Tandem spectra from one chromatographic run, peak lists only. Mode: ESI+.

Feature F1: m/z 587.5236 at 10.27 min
108.0800:24 123.0751:19 169.0432:27 175.0290:20 263.1510:19 499.4840:54 501.4854:22 539.4809:20 541.4963:35 585.4832:100

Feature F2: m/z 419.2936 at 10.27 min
167.0333:55 233.1136:42 261.1465:48 295.2440:49 303.1518:50 305.1755:43 322.2040:66 361.2248:56 417.2655:62 417.2927:100

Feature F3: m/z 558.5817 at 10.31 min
158.9605:71 216.9246:58 217.1074:56 226.9532:71 291.2312:56 295.1626:51 555.4479:89 555.4778:100 556.3699:82 556.4712:88

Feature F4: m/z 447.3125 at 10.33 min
151.0373:31 163.1490:26 164.0808:30 219.0972:26 360.2046:27 399.2391:32 431.3129:28 445.2895:100 445.3258:72 445.3692:82

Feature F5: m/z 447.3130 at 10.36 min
158.9631:44 293.1406:36 387.2719:30 405.3805:38 429.2450:59 445.2453:91 445.2801:64 445.3301:39 445.3415:100 445.4124:41

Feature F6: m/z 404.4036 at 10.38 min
123.0398:59 215.1377:40 221.1196:38 264.1302:41 288.1497:44 311.1817:40 331.2627:44 345.2305:41 402.3477:44 402.4024:100

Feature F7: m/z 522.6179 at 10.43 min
123.1135:54 125.0994:44 256.2616:36 271.3156:45 272.3152:40 278.1066:34 294.1884:33 435.3672:33 520.3271:41 520.5837:100

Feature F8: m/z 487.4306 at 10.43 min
90.0377:60 117.1533:52 147.1175:50 195.1016:57 205.1498:50 216.9224:69 437.7894:51 485.2796:58 485.3314:100 485.3843:75

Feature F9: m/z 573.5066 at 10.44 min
123.0414:13 459.4094:14 473.4296:16 535.2433:23 570.3784:11 570.4493:12 571.4003:16 571.5007:100 571.9241:24 573.4984:37

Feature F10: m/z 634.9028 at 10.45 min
215.1442:13 226.9507:100 294.9439:14 362.9226:48 430.9168:29 431.9177:22 631.4683:14 632.4695:13 632.5303:22 633.3886:16

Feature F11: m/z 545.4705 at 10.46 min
135.0033:36 139.1511:35 235.1243:56 346.3123:37 373.1286:33 378.2711:35 457.4417:38 487.4108:38 543.3386:64 543.4738:100

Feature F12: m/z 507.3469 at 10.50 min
108.0856:24 221.0138:23 254.2892:36 256.2625:21 258.2836:27 286.3092:21 492.5479:30 504.4212:22 505.3347:100 505.4352:20

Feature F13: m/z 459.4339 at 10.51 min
184.8864:53 221.8460:66 249.1926:52 373.3500:43 391.2362:45 401.3007:46 441.3458:55 457.2931:47 457.3278:100 457.4019:58

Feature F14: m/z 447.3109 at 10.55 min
123.0387:69 174.9437:48 279.1956:50 319.2591:42 333.1594:58 357.2706:53 429.2968:44 445.2784:72 445.3250:99 445.3611:100

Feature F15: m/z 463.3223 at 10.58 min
111.0415:30 111.1233:32 214.2454:36 249.1810:30 317.0196:31 331.1179:32 347.1853:49 391.2507:39 461.2708:100 461.3260:60

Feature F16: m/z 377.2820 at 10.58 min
99.0436:44 120.1057:42 149.1328:42 158.9578:42 221.0752:41 232.1301:48 319.1869:63 333.2145:49 362.2128:41 375.2421:100

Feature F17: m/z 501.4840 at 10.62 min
103.0126:15 158.9614:67 173.0913:16 226.9531:58 459.3329:15 498.3072:26 498.5766:33 499.4001:22 499.4472:100 499.7805:21

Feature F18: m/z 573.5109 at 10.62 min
231.0581:22 233.0380:23 283.8887:17 319.2245:20 371.1669:21 570.3604:24 570.4894:43 570.5792:29 571.3906:21 571.4999:100

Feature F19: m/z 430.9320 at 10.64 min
90.9745:22 158.9637:100 209.0743:16 226.9515:34 329.2127:16 398.2191:15 429.2150:20 429.2569:21 429.2996:16 429.3189:24

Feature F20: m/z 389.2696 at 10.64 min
123.0908:66 160.9777:56 178.9962:68 253.1110:56 283.1483:79 331.2719:56 333.1935:55 345.2683:72 373.2437:59 387.2334:100

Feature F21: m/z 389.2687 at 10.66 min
95.8666:74 116.0464:66 184.9807:67 197.1530:55 275.1636:59 277.1348:100 303.2351:57 319.2171:89 329.1709:59 387.2201:58

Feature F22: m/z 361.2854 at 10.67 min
68.0909:20 132.9824:12 158.9630:100 171.0573:12 175.1107:14 226.9563:15 237.1453:16 249.1459:16 303.2213:12 319.2314:13

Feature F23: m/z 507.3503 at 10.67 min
178.9878:14 256.2633:36 282.3150:27 284.2972:37 492.5572:16 493.0749:14 504.3842:17 504.4113:22 505.3290:100 505.3780:24

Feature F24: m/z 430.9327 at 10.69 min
148.8292:19 157.0246:21 158.9634:100 189.0934:20 226.9493:20 317.1614:20 375.1449:19 378.3088:22 429.2571:25 429.3281:32

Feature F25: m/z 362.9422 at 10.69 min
145.0606:12 158.9641:71 161.0279:14 164.9614:13 226.9485:31 251.1227:13 361.1622:42 361.2056:47 361.2289:46 361.2675:100

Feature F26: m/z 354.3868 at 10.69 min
102.0914:100 109.0954:51 111.0446:51 119.0719:52 199.1466:57 205.0841:62 217.0395:65 298.3105:50 301.0762:51 336.3610:81

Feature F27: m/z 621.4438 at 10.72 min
226.9492:70 339.1667:42 520.5826:62 551.3099:44 551.3248:66 591.3910:41 618.4496:59 619.3964:100 619.5128:77 619.5486:75

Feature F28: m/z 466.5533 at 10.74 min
89.1070:25 113.0999:30 158.9658:29 242.2815:70 243.2805:27 319.2203:29 447.7561:25 449.2103:27 463.3058:58 464.3120:100

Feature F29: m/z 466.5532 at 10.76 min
128.9483:41 156.1103:37 194.0876:41 236.1344:44 242.2899:41 321.1681:38 403.3336:44 405.2585:58 463.3036:100 464.3010:99

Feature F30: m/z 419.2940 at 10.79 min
108.0789:45 200.0641:44 247.1357:46 293.1322:61 350.1883:45 377.2133:44 417.1838:48 417.2516:77 417.2958:100 417.3666:75

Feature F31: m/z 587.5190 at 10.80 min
137.0515:58 151.0418:48 193.0862:54 226.9418:67 349.2726:61 498.4672:52 529.4556:50 585.4342:100 585.4858:98 585.5289:90

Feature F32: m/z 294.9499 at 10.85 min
90.9781:39 123.0401:34 158.9656:100 159.9718:26 175.0374:25 178.0495:33 207.1004:33 236.1355:28 293.1345:33 293.1728:41

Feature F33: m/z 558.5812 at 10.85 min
158.9664:50 216.9211:64 226.9486:100 307.1483:51 347.2597:60 447.3381:49 497.3568:59 499.4474:92 541.4301:48 555.4844:70

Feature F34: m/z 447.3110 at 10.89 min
179.0651:26 188.9840:42 389.2166:32 403.3185:26 445.2163:36 445.2640:65 445.2809:36 445.3357:100 445.3550:45 445.3622:50

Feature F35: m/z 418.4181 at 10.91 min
155.0657:62 161.0257:63 162.1059:65 189.0910:56 273.1734:56 281.0555:55 293.1389:65 359.2250:76 371.2314:100 403.2352:63

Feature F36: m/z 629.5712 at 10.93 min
193.0838:38 218.9225:33 226.9512:40 417.3667:35 569.4633:27 611.5397:35 612.5450:30 626.5827:27 627.4244:30 627.5171:100

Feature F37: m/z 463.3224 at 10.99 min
145.8648:42 195.0959:54 215.0590:41 235.1307:50 307.1624:45 307.1922:52 461.2672:100 461.3125:58 461.3422:76 461.3586:60

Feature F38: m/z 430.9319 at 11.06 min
90.9739:45 149.0847:20 158.9642:100 185.9324:22 226.9490:35 329.2672:25 414.0911:22 429.2637:42 429.2918:38 429.3262:40

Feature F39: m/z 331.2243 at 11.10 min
115.0815:100 145.0631:67 149.1281:64 163.0676:65 186.0922:70 203.1067:67 209.1345:72 294.1919:80 315.1516:67 329.1834:71

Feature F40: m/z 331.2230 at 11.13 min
134.1054:64 161.1272:56 252.1627:67 273.1430:64 274.1423:70 276.1629:65 289.0371:100 292.1313:59 329.1919:58 329.2714:62

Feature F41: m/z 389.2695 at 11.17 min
121.1003:36 176.0364:31 301.1579:30 329.2409:30 330.2493:34 341.1894:47 371.2250:30 387.1767:31 387.2334:100 387.2382:73

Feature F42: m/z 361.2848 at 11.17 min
158.9628:100 158.9861:42 177.0466:39 201.1216:38 205.0847:40 226.9486:38 263.0768:41 275.1636:39 289.1305:38 359.2025:49

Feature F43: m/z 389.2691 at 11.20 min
135.1069:45 165.0968:40 205.1467:38 250.1111:39 288.1496:37 312.2253:39 333.1572:39 333.2021:53 387.1732:43 387.2312:100

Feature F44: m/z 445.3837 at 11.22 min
123.0386:69 188.9863:64 203.1019:68 250.1674:78 275.2356:64 313.2139:65 348.3657:99 389.2195:73 443.3033:86 443.3497:100

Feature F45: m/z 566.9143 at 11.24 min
158.9623:40 226.9505:100 227.9514:9 282.3132:8 335.1880:9 548.5566:10 563.3804:13 564.3735:16 565.3547:12 565.3689:17

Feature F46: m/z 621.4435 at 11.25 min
208.1109:39 216.9193:77 226.9493:100 323.1837:53 379.1788:51 502.9887:41 508.5684:50 619.3614:77 619.3997:47 619.5034:58

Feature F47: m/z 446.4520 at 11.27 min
123.0430:73 175.0362:100 195.0990:79 207.0960:57 226.1112:53 245.0726:52 273.1740:53 348.2517:55 429.3437:53 444.3578:93

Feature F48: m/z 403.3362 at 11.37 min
162.0951:46 169.1359:50 228.1650:48 263.1568:46 275.1540:50 343.1766:58 359.2256:49 387.2664:58 401.2223:51 401.2999:100

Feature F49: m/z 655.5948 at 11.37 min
107.9671:44 133.1037:45 165.0837:52 243.9357:48 385.1870:44 401.3094:44 515.4869:49 567.4786:46 653.5477:100 653.5828:45

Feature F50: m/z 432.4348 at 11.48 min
90.9774:18 129.0799:17 158.9632:100 226.9534:27 235.1408:19 305.1830:17 358.8160:18 367.2499:19 385.1612:20 387.2773:23

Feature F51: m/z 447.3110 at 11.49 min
158.9625:33 188.9803:56 265.1440:42 277.1053:31 333.1751:27 333.2467:32 445.2586:56 445.2865:51 445.3257:95 445.3631:100

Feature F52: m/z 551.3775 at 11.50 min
123.0775:59 179.0999:96 191.0144:64 199.0385:65 249.1179:61 256.2634:100 306.1399:62 311.1471:59 548.5735:80 549.3609:100

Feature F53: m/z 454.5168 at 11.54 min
203.1005:41 226.2510:45 230.2475:66 254.2857:100 255.2867:53 261.1608:45 282.2657:43 417.2205:43 436.5031:50 452.2278:43

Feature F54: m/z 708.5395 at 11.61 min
307.1568:31 345.0046:36 551.3293:62 552.3293:39 607.3880:89 608.3868:100 663.4543:89 664.4628:68 687.4734:33 705.5396:32

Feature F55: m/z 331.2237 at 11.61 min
78.9687:58 92.0620:81 119.0859:75 155.0677:75 175.0736:58 193.0521:100 215.1287:61 273.1364:63 320.3093:78 329.1973:71

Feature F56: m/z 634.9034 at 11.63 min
103.0162:7 158.9627:20 226.9494:100 227.9560:12 382.1302:7 454.0141:7 498.8842:7 631.4131:9 633.3777:7 633.3982:9

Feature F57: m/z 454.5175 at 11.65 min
212.2330:34 226.2527:98 227.2623:28 230.2501:48 254.2838:100 255.2860:56 258.2772:75 436.4858:81 437.4890:41 452.2622:23

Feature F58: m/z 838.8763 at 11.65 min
133.0880:13 173.0792:21 175.1221:18 177.1389:24 226.9519:69 362.9277:38 430.9143:100 498.9055:15 522.5984:21 566.8865:25

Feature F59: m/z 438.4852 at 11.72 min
173.1097:54 187.1908:65 195.2129:58 214.1204:56 214.2093:100 219.2033:55 226.1620:54 242.2422:85 293.0665:56 371.1660:68

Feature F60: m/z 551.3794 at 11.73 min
228.2273:72 282.3154:100 323.1483:58 377.2106:53 492.5489:88 507.4362:56 534.5460:63 548.3057:56 548.4874:60 549.3612:84

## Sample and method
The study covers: Acropora, Porites
Acquired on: maXis
Preparation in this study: Tissue discs extracted in 70% methanol/30% water; Bruker maXis qTOF, water-acetonitrile gradient with 0.1% formic acid, 0.5 ml/min, positive mode data-dependent MS/MS.
Study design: Coral holobionts on remote reef islands were sampled along transects across the interface with competing algae or other corals. Samples A to E run from coral, through the interaction zone, into the competitor. The study tests how self versus non-self interactions change the coral metabolome.
Extract: 70% methanol
Setting: Starbuck island
Method: maXis qTOF positive mode
Transect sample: B
Material: coral or algae tissue disc
Project: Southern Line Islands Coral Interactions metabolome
